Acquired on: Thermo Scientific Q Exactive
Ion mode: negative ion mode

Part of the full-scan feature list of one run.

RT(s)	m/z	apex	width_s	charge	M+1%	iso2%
201	80.940	6.8e4	7	-	-	-
201	336.978	4.7e4	17	-	-	-
202	157.997	4.0e5	3	-	-	-
202	220.766	7.2e4	17	-	-	-
202	330.861	2.3e5	16	-	-	-
202	294.931	2.1e5	18	-	-	-
202	255.881	6.4e4	18	-	-	-
203	224.762	1.2e5	18	-	-	-
203	301.683	1.1e5	15	-	-	-
204	158.076	5.7e4	5	-	-	-
204	158.125	4.2e5	4	-	-	-
204	303.681	1.3e5	15	-	-	-
204	305.679	8.1e4	13	-	-	-
204	182.824	7.7e4	17	-	-	-
204	253.883	6.8e4	17	-	-	-
204	80.940	6.2e4	8	-	-	-
204	78.941	5.5e4	8	-	-	-
205	163.040	3.5e5	22	-	-	-
205	190.087	2.6e5	21	-	-	-
205	222.764	1.8e5	18	-	-	-
205	256.879	4.5e4	16	-	-	-
205	143.990	1.4e5	3	-	-	-
205	159.000	5.6e4	7	-	-	-
206	144.100	1.6e5	3	-	-	-
207	155.061	4.5e5	41	1	11	-
207	169.040	7.6e4	31	-	-	-
208	144.101	1.6e5	7	-	-	-
209	259.731	6.1e4	19	-	-	-
209	148.906	1.3e5	7	-	-	-
209	257.733	6.1e4	22	-	-	-
210	159.058	1.6e5	32	1	12	-
210	157.053	1.1e5	19	-	-	-
210	94.951	6.6e4	11	-	-	-
210	218.082	4.7e4	35	-	-	-
210	169.077	4.5e4	22	-	-	-
212	95.010	5.3e4	5	-	-	-
213	156.045	5.7e4	30	-	-	-
213	143.990	1.8e5	6	-	-	-
213	146.061	8.6e4	21	-	-	-
214	145.042	5.4e4	22	-	-	-
216	144.100	1.8e5	4	1	10	-
216	281.248	2.0e5	16	1	21	-
216	361.064	7.1e4	16	-	-	-
217	309.170	5.0e4	14	-	-	-
218	279.232	1.5e5	16	-	-	-
218	269.248	7.6e4	18	-	-	-
219	144.101	1.6e5	5	-	-	-
219	447.134	1.3e5	10	1	27	-
219	257.239	9.2e4	5	-	-	-
219	255.362	8.6e4	3	-	-	-
220	157.998	4.2e5	6	-	-	-
220	148.906	9.3e4	2	-	-	-
220	255.364	7.9e4	9	-	-	-
220	414.301	5.7e4	15	1	27	-
220	158.125	3.3e5	2	-	-	-
220	143.991	1.5e5	8	1	10	-
220	157.053	6.6e4	11	-	-	-
221	157.997	4.8e5	11	-	-	-
222	248.997	1.6e5	14	1	12	-
223	188.905	5.6e4	79	-	-	-
224	164.035	4.4e5	14	1	9	-
224	120.045	7.5e4	31	-	-	-
225	92.050	1.9e5	11	-	-	-
227	148.906	7.2e4	9	-	-	-
227	143.991	6.6e4	3	-	-	-
228	157.997	2.8e5	9	-	-	-
228	220.147	6.5e4	17	-	-	-
229	236.105	3.0e5	12	-	-	-
229	356.171	2.3e5	11	1	18	-
229	181.941	6.1e4	9	-	-	-
230	264.008	1.4e5	22	-	-	-
230	157.998	2.0e5	4	-	-	-
230	157.996	5.6e4	4	-	-	-
232	158.124	2.5e5	13	-	-	-
233	158.125	1.2e5	11	-	-	-
233	241.217	1.2e5	18	-	-	-
237	157.997	2.2e5	4	-	-	-
239	181.077	1.1e5	18	-	-	-
239	148.906	6.5e4	5	-	-	-
240	165.040	8.3e4	41	-	-	-
241	95.010	4.4e4	6	-	-	-
243	157.998	2.3e5	8	-	-	-
243	94.951	6.9e4	11	-	-	-
244	249.051	3.8e5	23	1	13	-
244	276.931	1.1e5	38	-	-	-
244	213.186	8.8e4	22	-	-	-
244	161.108	4.8e4	61	-	-	-
244	257.924	4.4e4	12	-	-	-
246	162.056	4.4e5	14	1	11	-
246	167.061	3.4e5	11	1	12	-
246	158.124	2.3e5	12	-	-	-
246	401.087	2.0e5	9	1	16	-
246	258.921	1.6e5	14	-	-	-
246	198.954	1.3e5	14	-	-	-
246	221.104	1.2e5	55	-	-	-
246	313.078	7.7e4	16	-	-	-
246	418.325	6.5e4	32	-	-	-
246	339.927	6.5e4	15	-	-	-
246	205.159	6.4e4	41	-	-	-
246	301.119	6.4e4	14	-	-	-
246	282.073	5.3e4	17	-	-	-
246	200.119	5.0e4	220	-	-	-
247	81.045	8.3e4	146	-	-	-
247	222.990	7.0e4	12	-	-	-
247	214.108	5.4e4	12	-	-	-
247	365.117	5.1e4	12	-	-	-
248	146.966	2.8e5	15	-	-	-
248	176.071	1.8e5	14	1	13	-
248	153.067	7.0e4	14	-	-	-
248	108.021	6.8e4	23	-	-	-
250	203.082	3.2e5	12	1	12	-
250	132.082	3.1e5	12	-	-	-
250	118.030	2.2e5	27	-	-	-
250	95.010	1.2e5	12	-	-	-
250	249.088	7.2e4	12	-	-	-
250	235.121	7.0e4	16	-	-	-
251	159.056	4.8e5	20	1	10	-
251	185.154	2.5e5	10	1	10	-
251	221.154	2.0e5	19	1	15	-
251	165.040	2.0e5	16	-	-	-
251	223.028	1.6e5	17	-	-	-
251	108.045	1.5e5	10	-	-	-
251	281.248	1.2e5	17	-	-	-
251	105.979	1.1e5	17	-	-	-
251	156.001	1.1e5	110	-	-	-
251	177.059	9.2e4	12	-	-	-
251	205.061	8.9e4	12	-	-	-
251	331.267	8.1e4	13	-	-	-
251	152.046	7.8e4	19	-	-	-
251	180.030	7.7e4	13	-	-	-
251	145.087	7.6e4	17	-	-	-
251	105.046	7.4e4	131	-	-	-
251	291.114	6.1e4	14	-	-	-
251	176.983	4.7e4	12	-	-	-
251	78.967	4.7e4	80	-	-	-
251	221.121	4.3e4	17	-	-	-
253	269.212	3.5e5	7	1	20	-
253	163.040	3.1e5	10	-	-	-
253	179.035	2.8e5	21	-	-	-
253	181.017	2.7e5	17	-	-	-
253	135.945	1.9e5	12	-	-	-
253	166.051	1.8e5	10	-	-	-
253	297.243	1.6e5	16	1	21	-
253	151.040	1.5e5	21	-	-	-
253	196.025	1.5e5	14	-	-	-
253	191.979	1.5e5	9	-	-	-
253	147.012	1.5e5	18	-	-	-
253	157.997	1.4e5	20	-	-	-
253	253.144	1.3e5	7	-	-	-
253	99.009	1.3e5	17	-	-	-
253	94.951	1.3e5	11	-	-	-
253	287.103	1.2e5	7	-	-	-
253	98.949	1.1e5	28	-	-	-
253	167.020	1.0e5	7	-	-	-
253	391.288	1.0e5	14	-	-	-
253	209.154	1.0e5	7	-	-	-
253	293.016	9.5e4	7	-	-	-
253	88.004	8.5e4	17	-	-	-
253	191.107	7.9e4	19	-	-	-
253	137.940	7.8e4	12	-	-	-
253	200.092	7.7e4	7	-	-	-
253	187.107	7.2e4	218	-	-	-
253	253.087	6.5e4	6	-	-	-
253	352.213	6.5e4	19	-	-	-
253	236.165	6.2e4	6	-	-	-
253	309.170	6.0e4	17	-	-	-
253	138.056	5.7e4	10	-	-	-
253	325.184	5.7e4	7	-	-	-
253	167.018	5.7e4	13	-	-	-
253	209.067	5.4e4	9	-	-	-
253	220.101	5.1e4	6	-	-	-
253	149.969	4.9e4	17	-	-	-
253	186.077	4.9e4	27	-	-	-
253	295.183	4.7e4	15	-	-	-
253	213.015	4.6e4	23	-	-	-
253	79.957	4.6e4	14	-	-	-
253	91.022	4.6e4	12	-	-	-
253	103.040	4.6e4	86	-	-	-
253	351.221	4.5e4	6	-	-	-
253	327.181	4.3e4	20	-	-	-
254	183.066	4.3e5	28	-	-	-
254	329.152	3.2e5	7	1	16	31
254	131.069	3.0e5	7	-	-	-
254	173.072	2.8e5	10	-	-	-
254	116.928	2.8e5	48	-	-	-
254	118.066	2.1e5	7	-	-	-
254	281.041	2.1e5	6	-	-	-
254	187.054	2.0e5	7	-	-	-
254	92.050	1.8e5	7	-	-	-
254	330.919	1.4e5	9	-	-	-
254	107.050	1.3e5	23	-	-	-
254	145.053	1.3e5	6	-	-	-
254	167.836	1.2e5	7	-	-	-
254	240.028	1.0e5	7	-	-	-
254	156.066	9.8e4	9	-	-	-
254	119.947	9.5e4	7	-	-	-
254	160.043	9.4e4	6	-	-	-
254	158.028	8.9e4	9	-	-	-
254	312.908	8.6e4	9	-	-	-
254	122.975	8.3e4	36	-	-	-
254	78.986	8.1e4	10	-	-	-
254	241.181	7.9e4	7	-	-	-
254	84.009	7.8e4	10	-	-	-
254	113.024	6.7e4	9	-	-	-
254	136.991	6.1e4	101	-	-	-
254	143.990	5.5e4	9	-	-	-
254	185.039	5.2e4	7	-	-	-
254	166.014	5.2e4	20	-	-	-
254	314.905	4.9e4	9	-	-	-
254	100.004	4.7e4	10	-	-	-
256	136.040	4.8e5	9	-	-	-
256	93.034	4.4e5	7	-	-	-
256	131.037	3.4e5	7	-	-	-
256	165.019	3.2e5	10	-	-	-
256	162.019	3.2e5	10	-	-	-
256	155.082	3.2e5	7	-	-	-
256	128.071	3.2e5	7	-	-	-
256	165.055	2.3e5	7	-	-	-
256	271.228	2.3e5	7	-	-	-
256	299.259	2.1e5	7	-	-	-
256	256.019	1.8e5	6	-	-	-
256	92.928	1.8e5	6	-	-	-
256	189.067	1.7e5	9	-	-	-
256	227.028	1.5e5	6	-	-	-
256	155.108	1.5e5	9	-	-	-
256	217.042	1.4e5	4	-	-	-
256	137.986	1.3e5	19	-	-	-
256	84.020	1.2e5	6	-	-	-
256	169.833	1.1e5	7	-	-	-
256	213.149	1.0e5	7	-	-	-
256	168.030	9.7e4	16	-	-	-
256	96.970	8.5e4	9	-	-	-
256	173.004	8.2e4	6	-	-	-
256	111.020	6.5e4	114	-	-	-
256	185.082	5.8e4	20	-	-	-
256	173.118	5.6e4	7	-	-	-
256	191.046	5.6e4	9	-	-	-
256	227.165	5.6e4	7	-	-	-
256	163.015	5.0e4	7	-	-	-
256	170.082	4.8e4	38	-	-	-
256	178.051	4.7e4	13	-	-	-
256	120.056	4.7e4	85	-	-	-
256	112.040	4.4e4	99	-	-	-
256	268.098	4.4e4	7	-	-	-
256	134.024	4.3e4	20	-	-	-
256	177.030	4.3e4	17	-	-	-
257	188.035	4.7e5	6	-	-	-
257	235.181	4.2e5	6	-	-	-
257	762.507	3.5e5	6	1	49	-
257	790.538	3.4e5	6	1	43	-
257	738.507	3.3e5	6	1	46	-
257	98.025	3.0e5	98	-	-	-
257	255.171	2.5e5	6	-	-	-
257	130.087	2.2e5	88	-	-	-
257	233.002	2.0e5	4	-	-	-
257	214.072	1.9e5	4	-	-	-
257	764.524	1.8e5	6	1	49	-
257	255.054	1.5e5	6	-	-	-
257	196.061	1.3e5	6	-	-	-
257	132.045	1.2e5	34	-	-	-
257	141.092	1.2e5	7	-	-	-
257	185.035	1.2e5	7	-	-	-
257	714.507	1.1e5	7	-	-	-
257	161.035	1.1e5	16	-	-	-
257	150.056	1.0e5	7	-	-	-
257	185.118	9.1e4	9	-	-	-
257	199.134	8.9e4	7	-	-	-
257	192.030	8.9e4	9	-	-	-
257	157.050	8.2e4	11	-	-	-
257	94.030	8.1e4	106	-	-	-
257	139.076	8.0e4	23	-	-	-
257	167.035	7.9e4	20	-	-	-
257	136.863	7.8e4	11	-	-	-
257	125.035	7.1e4	11	-	-	-
257	157.087	7.1e4	105	-	-	-
257	201.113	6.9e4	7	-	-	-
257	176.035	6.6e4	10	-	-	-
257	206.082	6.2e4	7	-	-	-
257	127.076	6.1e4	10	-	-	-
257	203.046	6.0e4	7	-	-	-
257	122.024	6.0e4	27	-	-	-
257	139.015	5.6e4	19	-	-	-
257	187.097	5.5e4	13	-	-	-
257	113.035	5.3e4	57	-	-	-
257	169.087	5.1e4	120	-	-	-
257	142.051	4.8e4	11	-	-	-
257	233.056	4.8e4	6	-	-	-
258	87.045	4.1e5	126	-	-	-
258	184.051	4.0e5	7	-	-	-
258	279.098	3.9e5	7	-	-	-
258	267.090	3.7e5	9	-	-	-
258	156.030	3.5e5	6	-	-	-
258	184.061	3.3e5	6	-	-	-
258	85.029	3.2e5	13	-	-	-
258	132.868	2.5e5	16	-	-	-
258	154.051	2.4e5	6	-	-	-
258	165.078	2.0e5	7	-	-	-
258	215.015	1.5e5	14	-	-	-
258	134.865	1.5e5	14	-	-	-
258	195.088	1.4e5	6	-	-	-
258	140.035	1.3e5	9	-	-	-
258	170.046	1.3e5	7	-	-	-
258	742.539	1.3e5	6	-	-	-
258	263.115	1.2e5	6	-	-	-
258	324.135	1.1e5	6	-	-	-
258	124.040	1.1e5	7	-	-	-
258	105.038	1.1e5	103	-	-	-
258	261.034	9.3e4	6	-	-	-
258	147.032	7.6e4	29	-	-	-
258	212.067	7.1e4	73	-	-	-
258	373.115	7.0e4	6	-	-	-
258	137.083	6.4e4	6	-	-	-
258	71.013	5.4e4	124	-	-	-
258	126.019	5.3e4	13	-	-	-
258	171.066	5.1e4	27	-	-	-
260	146.908	3.4e5	67	-	-	-
260	148.906	1.6e5	10	-	-	-
260	892.606	9.8e4	6	1	56	-
260	894.585	8.9e4	6	1	47	-
260	168.056	7.4e4	20	-	-	-
260	226.801	4.9e4	9	-	-	-
260	197.093	4.9e4	73	-	-	-
260	231.041	4.4e4	9	-	-	-
260	342.079	4.3e4	12	-	-	-
261	868.606	3.8e5	7	1	46	13
261	870.585	3.2e5	7	1	54	-
261	864.575	9.8e4	9	-	-	-
261	224.803	9.2e4	12	-	-	-
261	105.960	5.6e4	171	-	-	-
261	867.558	4.9e4	6	1	68	-
261	306.103	4.8e4	12	-	-	-
261	136.863	4.7e4	10	-	-	-
263	840.575	2.4e5	7	1	50	9
263	842.555	2.2e5	7	1	47	20
263	194.905	1.4e5	63	-	-	-
264	100.022	4.7e4	119	-	-	-
264	279.092	4.3e4	10	-	-	-
266	147.946	1.7e5	16	-	-	-
266	844.606	1.0e5	12	1	52	-
266	846.586	8.8e4	10	1	46	-
267	106.041	1.6e5	6	-	-	-
267	278.000	1.3e5	47	-	-	-
267	251.097	8.1e4	9	-	-	-
267	281.107	5.1e4	13	-	-	-
267	128.035	4.5e4	99	-	-	-
269	406.431	2.2e5	9	-	-	-
269	187.051	2.1e5	14	-	-	-
269	405.908	1.9e5	6	1	29	-
269	816.575	1.6e5	10	1	53	22
269	96.009	1.3e5	131	-	-	-
269	818.554	1.1e5	10	1	54	24
269	336.898	9.4e4	57	-	-	-
269	116.071	8.2e4	98	-	-	-
269	94.951	8.1e4	22	-	-	-
269	149.944	8.1e4	17	-	-	-
269	172.061	6.5e4	9	-	-	-
269	188.905	5.1e4	60	-	-	-
269	102.038	5.0e4	118	-	-	-
270	488.170	1.7e5	10	1	29	-
270	502.155	5.5e4	7	-	-	-
270	378.136	5.4e4	9	-	-	-
270	295.086	5.3e4	10	-	-	-
270	835.323	5.0e4	7	-	-	-
270	348.120	4.6e4	6	-	-	-
270	263.052	4.5e4	9	-	-	-
271	406.427	2.3e5	6	-	-	-
271	366.161	2.3e5	9	1	25	-
271	219.175	2.1e5	145	1	18	-
271	405.904	2.1e5	6	1	27	-
271	378.130	8.1e4	9	-	-	-
271	200.056	6.6e4	10	-	-	-
271	464.125	6.3e4	10	-	-	-
273	181.061	3.9e5	9	1	9	-
273	130.931	2.9e5	25	-	-	-
273	96.977	2.4e5	83	-	-	-
273	120.016	1.3e5	77	-	-	-
273	96.960	6.1e4	11	-	-	-
274	95.980	3.7e5	82	-	-	-
274	258.921	1.5e5	54	-	-	-
274	132.929	1.3e5	16	-	-	-
276	99.006	1.4e5	58	-	-	-
276	166.983	1.0e5	57	-	-	-
276	78.986	7.6e4	12	-	-	-
276	96.985	6.0e4	82	-	-	-
276	146.082	5.6e4	10	-	-	-
276	111.009	5.3e4	110	-	-	-
276	77.969	5.3e4	80	-	-	-
277	276.931	1.1e5	54	-	-	-
279	232.979	8.5e4	57	-	-	-
279	174.954	7.2e4	58	-	-	-
280	196.994	3.2e5	57	-	-	-
280	232.924	7.1e4	50	-	-	-
280	121.004	4.5e4	195	-	-	-
282	95.010	1.3e5	32	-	-	-
282	300.968	7.7e4	55	-	-	-
282	72.009	6.8e4	116	-	-	-
282	194.940	6.0e4	40	-	-	-
282	156.005	5.2e4	110	-	-	-
282	136.863	4.6e4	12	-	-	-
283	235.953	3.8e5	44	-	-	-
